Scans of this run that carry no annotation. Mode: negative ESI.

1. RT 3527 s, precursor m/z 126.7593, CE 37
mass;Rel. Int.
126.9053;999
127.0496;8

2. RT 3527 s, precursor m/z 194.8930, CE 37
mass;Rel. Int.
126.9054;999

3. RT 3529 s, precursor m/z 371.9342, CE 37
mass;Rel. Int.
126.9054;999

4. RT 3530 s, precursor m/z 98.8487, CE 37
mass;Rel. Int.
82.9544;999

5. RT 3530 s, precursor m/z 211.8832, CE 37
mass;Rel. Int.
70.3367;58
90.2440;65
101.4241;67
122.8834;63
126.9054;999
155.4877;61
211.8814;72

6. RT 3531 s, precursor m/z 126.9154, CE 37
mass;Rel. Int.
126.9054;999

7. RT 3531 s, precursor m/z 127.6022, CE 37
mass;Rel. Int.
56.4556;857
58.1973;936
80.3259;999

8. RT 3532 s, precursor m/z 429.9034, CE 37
mass;Rel. Int.
63.0690;101
73.0264;154
126.9053;999
304.3586;100

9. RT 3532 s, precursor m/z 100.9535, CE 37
mass;Rel. Int.
84.9514;999

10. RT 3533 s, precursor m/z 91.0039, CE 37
mass;Rel. Int.
62.5819;999
64.0818;992

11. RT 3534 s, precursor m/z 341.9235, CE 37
mass;Rel. Int.
56.3576;34
65.1870;38
72.3963;44
102.1987;32
126.9054;999
153.8620;31
187.5073;34

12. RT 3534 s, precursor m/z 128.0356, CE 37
mass;Rel. Int.
57.0159;442
112.1353;515
128.0358;999

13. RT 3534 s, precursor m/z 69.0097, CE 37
mass;Rel. Int.
53.0626;397
53.7237;371
65.3458;381
69.0097;999

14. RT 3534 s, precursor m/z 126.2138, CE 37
mass;Rel. Int.
72.3568;705
83.8295;510
93.8515;500
120.0559;595
126.2132;999

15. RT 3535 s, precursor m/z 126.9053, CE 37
mass;Rel. Int.
126.9054;999
127.0477;6

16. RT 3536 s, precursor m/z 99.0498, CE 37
mass;Rel. Int.
82.9544;999
99.0489;269

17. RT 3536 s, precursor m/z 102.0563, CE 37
mass;Rel. Int.
72.7264;315
102.0564;999

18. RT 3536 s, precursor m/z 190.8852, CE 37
mass;Rel. Int.
62.1826;58
63.8428;55
91.8036;54
155.5828;55
160.9902;54
161.7779;56
171.2519;51
174.8900;214
190.8855;999

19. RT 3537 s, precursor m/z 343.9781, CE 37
mass;Rel. Int.
67.1687;33
98.9494;999
126.9060;46
306.5962;37

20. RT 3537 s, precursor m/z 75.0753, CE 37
mass;Rel. Int.
72.9933;999

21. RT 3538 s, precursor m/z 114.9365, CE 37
mass;Rel. Int.
50.5468;31
69.7340;37
114.9366;999

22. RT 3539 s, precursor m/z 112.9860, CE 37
mass;Rel. Int.
54.1281;62
68.9959;999
95.0125;52
96.5938;54

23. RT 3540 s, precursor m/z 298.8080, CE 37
mass;Rel. Int.
71.0038;584
115.8898;747
126.9053;999
285.3004;865

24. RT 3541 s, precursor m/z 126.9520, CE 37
mass;Rel. Int.
126.9054;999
127.0485;5

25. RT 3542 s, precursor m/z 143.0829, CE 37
mass;Rel. Int.
51.1294;746
75.0088;999
77.5080;790
133.2173;768

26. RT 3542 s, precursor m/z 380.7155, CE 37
mass;Rel. Int.
126.9054;999
380.7156;132

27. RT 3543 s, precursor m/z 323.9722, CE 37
mass;Rel. Int.
126.9053;999
251.9505;86

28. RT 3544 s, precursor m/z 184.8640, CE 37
mass;Rel. Int.
61.2926;48
80.9607;52
122.7103;53
126.9056;999
171.5109;58
184.8643;299

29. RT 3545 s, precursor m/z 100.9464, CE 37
mass;Rel. Int.
84.9514;39
100.9463;999

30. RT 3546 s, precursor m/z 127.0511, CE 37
mass;Rel. Int.
126.9054;999

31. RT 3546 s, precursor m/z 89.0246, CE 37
mass;Rel. Int.
74.0711;487
89.0246;999

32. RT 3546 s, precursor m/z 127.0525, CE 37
mass;Rel. Int.
126.9054;999
127.0516;8

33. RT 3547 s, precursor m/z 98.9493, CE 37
mass;Rel. Int.
82.9543;48
98.9492;999

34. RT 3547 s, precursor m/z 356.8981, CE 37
mass;Rel. Int.
72.4104;30
126.9054;999

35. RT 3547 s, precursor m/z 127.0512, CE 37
mass;Rel. Int.
126.9054;999

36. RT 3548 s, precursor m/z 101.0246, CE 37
mass;Rel. Int.
84.9515;999

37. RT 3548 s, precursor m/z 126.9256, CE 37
mass;Rel. Int.
126.9054;999
127.0519;6

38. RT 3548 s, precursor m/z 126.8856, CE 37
mass;Rel. Int.
126.9054;999
127.0518;6

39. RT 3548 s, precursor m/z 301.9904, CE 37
mass;Rel. Int.
71.8977;82
126.9054;999

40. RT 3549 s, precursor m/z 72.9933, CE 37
mass;Rel. Int.
58.1299;497
72.9932;999

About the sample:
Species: Mus musculus
Mass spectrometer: Thermo Q Exactive Plus Orbitrap
Run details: material: primary hepatocytes; genotype: wild type; treatment: 5 mM glutamine resupply after glutamine-free medium; time: 60 min after glutamine; chromatography: Other; HILICpak VT50 2D column (150 mm x 2.0 mm, 5 µm particle size, Shodex, Japan)
Title: GLS2KO vs WT mouse hepatocytes
